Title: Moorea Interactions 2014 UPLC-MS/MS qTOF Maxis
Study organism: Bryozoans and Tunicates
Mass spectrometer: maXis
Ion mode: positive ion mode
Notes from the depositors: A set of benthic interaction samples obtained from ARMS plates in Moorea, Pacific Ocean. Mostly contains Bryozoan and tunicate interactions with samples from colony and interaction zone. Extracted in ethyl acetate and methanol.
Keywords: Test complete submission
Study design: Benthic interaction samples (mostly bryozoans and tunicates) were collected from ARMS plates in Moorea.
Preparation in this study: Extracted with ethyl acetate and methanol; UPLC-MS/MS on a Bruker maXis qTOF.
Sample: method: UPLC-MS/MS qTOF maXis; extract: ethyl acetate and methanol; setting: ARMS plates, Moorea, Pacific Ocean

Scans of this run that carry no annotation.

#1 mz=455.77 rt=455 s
strong: 282.85, 199.91, 455.77, 283.85, 455.76 | medium: 330.72, 217.89, 172.70, 261.83, 281.11, 321.77, 336.72, 123.00, 256.90, 294.76, 51.46, 176.70, 254.86, 307.85, 312.74, 128.33, 140.85, 255.88, 437.78, 280.18, 116.88, 348.72, 103.96

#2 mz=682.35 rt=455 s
strong: 678.42, 352.75, 679.42, 682.35 | medium: 353.75, 680.41, 207.70, 226.62, 370.72, 158.73, 163.98, 262.75, 233.33, 183.81, 527.51, 108.89, 401.57, 283.49, 315.71, 116.03, 499.68, 99.72, 373.76, 269.57, 319.72, 463.59, 679.58, 347.24

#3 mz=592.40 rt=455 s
strong: 334.73, 592.40, 589.51, 592.44 | medium: 194.82, 288.74, 589.02, 559.51, 566.63, 262.75, 398.64, 233.81, 359.09, 413.49, 416.66, 264.84, 335.73, 400.27, 418.61, 505.56, 534.56, 90.05, 492.52, 439.11, 474.62, 533.51, 533.57, 590.48

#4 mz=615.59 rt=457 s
strong: 334.73 | medium: 335.73, 202.78, 400.57, 349.75, 348.70, 311.87, 548.50, 196.84, 105.77, 161.70, 256.80, 336.70, 590.39, 282.36, 375.76, 106.93, 276.77, 300.77, 611.52, 165.46, 220.79, 253.83, 304.73, 163.88, 166.76, 612.00, 141.87

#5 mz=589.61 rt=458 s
strong: 334.73 | medium: 335.73, 222.77, 587.49 | weak: 272.02, 177.70, 467.65, 53.15, 78.21, 128.88, 337.74, 106.93, 256.90, 415.61, 276.74, 304.80, 361.42, 118.91, 245.78, 368.76, 144.89, 414.73, 587.64, 156.87, 276.71, 332.75, 158.73, 249.27

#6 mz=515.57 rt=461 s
strong: 515.57, 106.98, 239.80, 221.79, 309.05, 250.72, 515.60, 266.75, 286.73, 335.77, 454.72, 201.82, 148.63, 230.80, 334.33, 161.87, 123.79, 212.76, 257.79, 316.75, 46.47, 97.41, 186.78, 386.62, 190.75, 317.71, 342.67, 234.78

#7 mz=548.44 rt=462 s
strong: 548.44 | medium: 234.78, 475.52, 183.80, 477.41, 520.49, 297.74, 548.54, 129.63, 546.46, 191.79, 294.75, 259.02, 192.80, 531.45, 226.66, 304.52, 546.53, 255.88, 368.68, 383.77, 288.70, 331.73, 390.64, 409.81, 268.73, 275.76, 384.22

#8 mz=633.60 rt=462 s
strong: 352.75, 580.39, 303.81 | medium: 258.81, 353.75, 304.82, 124.95, 524.39, 259.81, 354.75, 470.30, 421.10, 300.70, 581.39, 602.55, 154.88, 631.49, 601.94, 340.67, 220.50, 292.84, 264.81, 305.67, 403.66, 616.46, 134.84, 162.91, 207.17

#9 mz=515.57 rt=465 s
strong: 515.57, 265.74 | medium: 455.63, 399.66, 247.77, 111.87, 79.94, 491.63, 140.36, 350.25, 76.47, 286.72, 473.62, 351.24, 403.62, 511.64, 222.14, 266.75, 347.68, 227.85, 316.68, 174.86, 212.93, 472.67, 236.73, 272.63, 479.59, 247.73

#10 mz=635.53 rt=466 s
strong: 258.81, 580.39 | medium: 352.75, 303.81, 259.81, 581.39, 377.73, 353.75, 494.72, 334.73, 335.72, 524.41, 240.82, 148.91, 279.88, 635.44, 226.62, 256.80, 164.88, 257.80, 290.13, 633.55, 294.75, 199.80 | weak: 98.94, 239.76, 314.56, 338.65

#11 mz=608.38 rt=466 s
strong: 608.37 | medium: 324.72, 608.46, 292.75, 324.79, 97.43, 514.49, 590.37, 324.69, 519.58, 168.79, 549.45, 472.54, 330.66, 562.41, 591.58, 128.87, 158.89, 413.82, 325.80, 348.69, 232.73, 570.46, 606.62, 358.61, 79.55, 548.44, 607.98

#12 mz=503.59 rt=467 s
strong: 500.64, 503.58 | medium: 196.79, 501.58, 503.65, 501.65, 199.91, 418.42, 220.60, 331.70, 339.61, 164.85, 277.74, 89.06, 262.85, 304.67, 110.89, 340.77, 190.83, 299.87, 240.68, 259.66, 120.89, 222.78, 133.74, 204.90, 348.18, 324.76

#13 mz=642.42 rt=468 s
strong: 640.50, 514.62, 358.59, 484.64, 246.71, 638.46, 276.80, 310.84, 457.70, 532.57, 383.25, 132.91, 398.77 | medium: 485.63, 278.77, 358.73, 458.36, 462.07, 289.82, 314.61, 365.69, 640.63, 327.77, 312.76, 330.71, 447.61, 156.87, 500.65

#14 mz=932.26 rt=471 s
strong: 620.48, 621.48 | medium: 334.73, 335.73, 336.61, 622.48, 524.65, 469.65, 337.61, 533.59 | weak: 529.08, 400.73, 334.67, 544.22, 468.54, 198.28, 257.33, 330.68, 637.42, 855.31, 246.77, 332.75, 360.73, 514.58, 807.44, 496.52, 512.51, 620.04

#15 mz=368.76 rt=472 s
strong: 368.75, 316.72 | medium: 100.05, 162.80, 102.88, 221.90, 263.88, 182.77, 317.78, 316.75, 110.88, 334.73, 150.81, 188.54, 100.09, 194.59, 138.87, 144.87, 240.76, 104.92, 198.78, 337.72, 310.75, 324.85, 197.60, 341.62, 196.80, 278.22

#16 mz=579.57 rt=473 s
strong: 579.57 | medium: 552.47, 150.89, 551.47, 548.39, 548.44, 207.94, 576.51, 114.91, 148.88, 372.68, 382.79, 562.46, 126.89, 214.71, 252.80, 283.65, 388.28, 310.69, 319.73, 202.84, 337.06, 575.50, 176.84, 190.65, 234.81, 235.85, 353.70

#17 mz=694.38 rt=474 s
strong: 694.37 | medium: 183.81, 690.49, 424.52, 554.93, 226.62, 195.79, 143.87, 500.60, 610.59, 600.31, 603.99, 250.80, 290.78, 562.01, 691.48, 692.35, 366.66, 164.85, 126.92, 335.73, 460.57, 140.96, 351.65, 386.66, 323.86, 450.66, 122.94

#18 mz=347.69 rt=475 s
strong: 218.85 | medium: 334.66, 138.81, 204.82, 111.93, 121.01, 217.79, 344.66, 202.86, 233.81, 280.81, 198.85, 258.79, 121.94, 204.52, 220.60, 202.84, 268.46, 276.77, 347.68, 118.85, 322.43, 340.63, 144.80, 244.79, 122.86, 202.92, 216.77

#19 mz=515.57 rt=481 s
strong: 515.57 | medium: 166.82, 229.78, 334.74, 403.62, 220.90, 455.64, 226.75, 212.76, 343.16, 511.61, 263.74, 79.46, 247.79, 67.50, 272.77, 513.05, 297.28, 194.82, 243.51, 141.88, 472.67, 48.07, 341.78, 234.79, 235.72, 298.73, 325.62

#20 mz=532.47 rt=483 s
strong: 514.49, 532.47 | medium: 495.08, 516.68, 530.59, 271.00, 528.67, 176.80, 342.22, 527.64, 148.84, 264.67, 503.61, 154.84, 210.67, 224.80, 136.93, 345.72, 474.53, 100.91, 112.90, 180.79, 194.62, 504.52, 334.72, 365.67, 183.81, 280.77

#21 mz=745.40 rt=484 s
strong: 276.78, 350.70, 368.69, 658.33, 183.80 | medium: 636.36, 186.78, 490.62, 183.75, 358.72, 394.47, 364.77, 156.11, 242.67, 338.80, 277.79, 181.79, 297.87, 378.72, 623.88, 183.83, 415.67, 431.67, 433.04, 745.41, 148.92, 258.78, 288.72

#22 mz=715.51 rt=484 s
strong: 658.33, 183.81, 338.79, 324.79, 715.23, 325.80, 574.67 | medium: 249.81, 711.95, 220.86, 246.89, 275.87, 220.82, 451.64, 231.78, 336.61, 167.83, 195.76, 320.77, 370.61, 512.00, 673.30, 158.73, 203.79, 360.74, 391.72, 498.00, 183.46

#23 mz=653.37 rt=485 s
strong: 636.37, 580.40 | medium: 305.73, 374.69, 145.78, 612.49, 637.37, 649.97, 448.75, 502.54, 514.65, 183.81, 260.74, 431.71, 258.78, 638.37, 116.87, 178.49, 226.77, 525.40, 582.41, 93.40, 266.71, 264.84, 472.67, 581.10, 581.40, 163.77

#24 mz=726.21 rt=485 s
strong: 658.32, 338.80 | medium: 659.31, 183.80, 136.93, 276.84, 306.85, 144.89, 196.21, 451.10, 701.74, 723.42, 232.73, 307.85, 146.85, 308.75, 417.69, 184.80, 571.72, 195.79, 200.83, 362.66, 412.66, 724.45, 177.76, 243.76, 441.63, 160.92

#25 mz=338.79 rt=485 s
strong: 330.73, 98.25 | medium: 134.80, 336.71, 123.56, 140.86, 196.76, 242.57, 331.72, 142.74, 335.74, 98.83, 216.80, 338.83, 332.73, 324.59, 312.75, 320.58, 87.63, 240.69, 173.79, 280.76, 158.88, 256.73, 334.73, 289.97, 328.55, 99.75

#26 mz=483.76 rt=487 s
strong: 282.85, 227.90 | medium: 483.76, 189.85, 163.45, 255.89, 242.09, 246.68, 59.62, 198.66, 232.74, 314.71, 162.68, 145.90, 245.90, 271.82, 254.77, 55.75, 101.67, 218.80, 483.80 | weak: 162.87, 235.78, 150.92, 217.80, 283.85, 420.18, 428.23

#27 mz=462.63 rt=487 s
strong: 460.69, 462.62 | medium: 173.83, 195.77, 382.75, 332.66, 386.68, 183.80, 156.79, 209.87, 152.75, 172.84, 220.83, 118.91, 249.78, 297.75, 134.86, 306.71, 442.52, 442.74, 136.73, 462.57, 221.71, 290.80, 189.85, 192.80, 304.73, 330.74

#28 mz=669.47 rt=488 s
strong: 669.48, 180.86, 666.48, 532.94, 303.79, 362.67, 148.89, 103.05, 542.67, 144.89, 208.87 | medium: 136.86, 625.57, 431.55, 669.87, 530.08, 528.13, 138.88, 615.36, 134.92, 183.81, 457.05, 666.54, 186.85, 433.52, 222.81, 490.12, 499.60

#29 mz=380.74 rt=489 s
strong: 312.75, 330.73, 137.07, 108.94, 283.88, 270.21, 356.71, 348.72 | medium: 124.83, 211.84, 232.85, 148.79, 154.85, 156.72, 118.91, 178.81, 270.29, 179.71, 294.76, 171.84, 216.37, 251.79, 336.13, 314.71, 184.75, 313.76, 208.84, 171.87

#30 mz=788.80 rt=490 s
strong: 203.79, 183.80 | medium: 429.67, 785.44, 350.63, 430.65, 667.07, 585.68, 751.80, 647.66, 616.99, 125.87, 428.61, 653.91, 784.36, 400.60, 787.29, 96.89, 262.79, 266.72, 242.74, 385.57, 430.61, 624.92, 170.85, 207.76, 501.59, 406.56

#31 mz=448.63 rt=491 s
strong: 192.80, 252.78, 150.50, 134.88, 106.93, 334.71, 446.68, 184.77, 195.72, 328.74 | medium: 376.61, 448.66, 156.80, 198.80, 286.62, 308.69, 174.35, 322.77, 335.71, 445.66, 179.49, 289.64, 445.70, 340.57, 330.73, 445.61, 272.63, 306.83

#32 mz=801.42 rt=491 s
strong: 366.78, 183.80, 337.81 | medium: 797.36, 460.60, 274.87, 159.85, 167.82, 801.29, 110.96, 158.86, 614.56, 357.16, 101.73, 293.18, 380.75, 55.72, 96.24, 367.78, 108.94, 205.85, 230.83, 549.70, 134.80, 143.85, 515.07, 292.87, 406.66

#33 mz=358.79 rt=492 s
strong: 94.95 | medium: 108.94, 124.37, 206.83, 338.72, 266.75, 94.91, 300.78, 230.76, 237.81, 267.91, 110.96, 88.94, 258.57, 96.96, 144.91, 287.64, 340.80, 340.83, 294.66, 295.65, 208.81, 295.71, 284.77, 68.50, 341.70, 301.71, 341.73

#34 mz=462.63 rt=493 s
strong: 462.63, 249.78, 459.67, 460.67 | medium: 118.88, 134.87, 149.08, 122.90, 392.66, 177.84, 231.64, 372.79, 462.71, 230.70, 369.62, 428.54, 178.81, 392.60, 330.74, 447.60, 278.74, 164.92, 222.63, 390.20, 292.69, 360.71, 400.73, 278.72

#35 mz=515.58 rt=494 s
strong: 515.58, 247.77 | medium: 265.75, 455.64, 343.68, 403.62, 456.64, 219.82, 266.75 | weak: 201.83, 229.78, 344.68, 321.72, 404.61, 256.88, 146.85, 342.68, 62.76, 303.76, 52.19, 94.92, 173.85, 481.39, 131.34, 214.80, 190.86, 244.81, 399.65

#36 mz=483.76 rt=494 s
strong: 199.91, 310.84, 483.77, 227.90, 282.85 | medium: 254.86, 311.84, 200.91, 101.94, 283.86, 340.75, 372.62 | weak: 228.90, 240.86, 217.89, 304.24, 442.70, 179.49, 187.38, 213.84, 130.83, 166.20, 72.76, 73.70, 116.19, 175.12, 199.94, 249.67

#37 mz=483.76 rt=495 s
strong: 227.90, 310.84, 483.76, 199.91 | medium: 282.85, 311.84, 283.85, 228.90, 255.87, 481.54, 312.85, 481.64 | weak: 407.47, 378.62, 108.27, 255.89, 283.90, 50.72, 190.62, 113.84, 143.21, 466.80, 122.90, 136.19, 215.89, 245.90, 364.67, 150.93

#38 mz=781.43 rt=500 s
strong: 183.81 | medium: 388.74, 122.91, 500.58, 65.97, 216.79, 162.68, 167.82, 125.87, 778.37, 649.51, 105.91, 272.86, 381.27, 626.57, 626.61, 74.56, 254.80, 325.76, 404.70, 67.28, 79.21, 220.87, 285.80, 502.79, 392.58, 222.73, 389.73

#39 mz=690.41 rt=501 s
strong: 690.41, 547.74, 529.76, 688.43 | medium: 324.80, 548.74, 139.84, 299.72, 513.73, 330.78, 687.40, 690.48, 317.71, 152.91, 112.69, 327.73, 686.44, 310.80, 495.74, 326.75, 331.81, 192.33, 546.37, 627.46, 232.85, 356.70, 94.95, 591.32

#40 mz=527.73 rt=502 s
strong: 527.73 | medium: 224.74, 311.85, 271.86, 208.78, 87.20, 64.36, 104.91, 232.67, 510.51, 510.73, 214.78, 200.91, 496.48, 220.72, 460.59, 137.86, 397.69, 436.73, 98.63, 250.77, 358.76, 136.94, 206.76, 207.88, 359.52, 365.78, 512.49

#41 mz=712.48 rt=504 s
strong: 183.81 | medium: 324.80, 378.24, 352.75, 712.42, 380.74, 250.87, 338.80, 377.73, 674.28 | weak: 708.56, 352.79, 64.84, 147.69, 357.73, 177.02, 162.91, 712.48, 97.58, 404.66, 98.07, 246.58, 287.78, 352.80, 336.79, 166.86, 712.47, 372.35

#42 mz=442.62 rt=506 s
strong: 440.72, 340.75 | medium: 358.73, 175.17, 359.72, 322.76, 180.79, 439.88, 341.05, 196.81, 66.11, 357.34, 341.74, 323.76, 107.30, 178.85, 276.81, 356.70, 358.86, 148.79, 342.74, 442.65, 150.89, 154.80, 347.80, 112.82, 360.74, 142.79

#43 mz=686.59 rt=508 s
strong: 547.75 | medium: 548.75, 529.76, 380.77, 158.88, 183.81, 203.79, 246.84, 420.72, 125.89, 66.97, 684.53, 159.74, 235.83, 544.65, 148.90, 174.89, 243.70, 377.32, 130.16, 138.91, 413.21, 618.38, 57.46, 607.55, 63.46, 152.73, 496.77

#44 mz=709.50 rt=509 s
strong: 183.81 | medium: 240.85, 363.65, 257.84, 573.69, 521.54, 162.92, 185.85, 59.55, 706.40, 121.92, 207.55, 565.65, 170.86, 165.06, 167.82, 254.80, 276.83, 323.63, 527.64, 101.19, 447.53, 165.89, 120.86, 135.92, 185.80, 335.81, 641.55

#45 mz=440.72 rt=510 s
strong: 440.72 | medium: 234.84, 108.95, 343.71, 146.85, 103.96, 110.92, 354.60, 123.95, 144.89, 53.56, 256.73, 260.85, 382.74, 120.89, 122.94, 292.25, 438.69, 134.92, 179.89, 61.65, 108.93, 229.80, 340.73, 440.79, 120.92, 152.83, 288.83

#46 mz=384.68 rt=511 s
strong: 252.83, 196.85, 330.73, 216.84, 209.85, 100.08, 136.86, 335.75, 384.56, 88.39, 168.86 | medium: 158.89, 351.76, 110.92, 163.65, 154.86, 172.90, 158.91, 172.88, 200.86, 230.84, 364.81, 78.46, 122.86, 155.87, 276.52, 148.89, 211.85

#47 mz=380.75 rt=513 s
strong: 225.84, 138.33, 210.84, 238.83, 165.31, 160.91 | medium: 365.78, 312.76, 145.64, 144.89, 153.78, 154.87, 70.77, 136.74, 169.86, 378.58, 228.82, 183.81, 250.75, 156.88, 196.86, 174.89, 267.69, 133.82, 158.88, 223.73, 308.81, 364.79

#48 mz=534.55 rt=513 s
strong: 534.55, 212.77 | medium: 210.76, 532.60, 173.86, 534.48, 120.89, 532.51, 163.91, 203.84, 477.67, 530.65, 531.55, 501.96, 180.86, 192.77, 202.78, 517.70, 530.62, 184.85, 432.21, 69.15, 175.70, 184.82, 474.61, 505.49, 531.59, 192.80

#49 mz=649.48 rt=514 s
strong: 649.48, 618.47, 567.59, 589.55 | medium: 645.50, 647.49, 320.70, 646.50, 154.85, 208.83, 243.58, 297.74, 370.35, 606.53, 224.78, 387.21, 533.06, 290.76, 380.22, 387.68, 226.59, 306.87, 314.78, 590.55, 185.82, 217.30, 390.72, 416.29

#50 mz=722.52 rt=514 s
strong: 183.81 | medium: 722.39, 300.81, 184.81 | weak: 62.55, 718.42, 290.83, 722.52, 582.69, 635.43, 268.88, 190.90, 300.44, 385.69, 608.40, 711.34, 201.78, 362.76, 679.51, 122.87, 150.90, 173.89, 454.41, 564.25, 209.78, 224.76, 384.67, 163.91

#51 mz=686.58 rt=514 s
strong: 547.75 | medium: 548.75, 529.77, 186.85, 530.76, 619.48, 496.77, 360.80, 223.35, 448.63, 555.65, 263.89, 282.84, 513.34, 515.79, 521.61, 146.91, 315.55, 446.66, 96.86, 173.82, 409.11, 196.85, 234.76, 546.42, 116.87, 156.88, 232.34
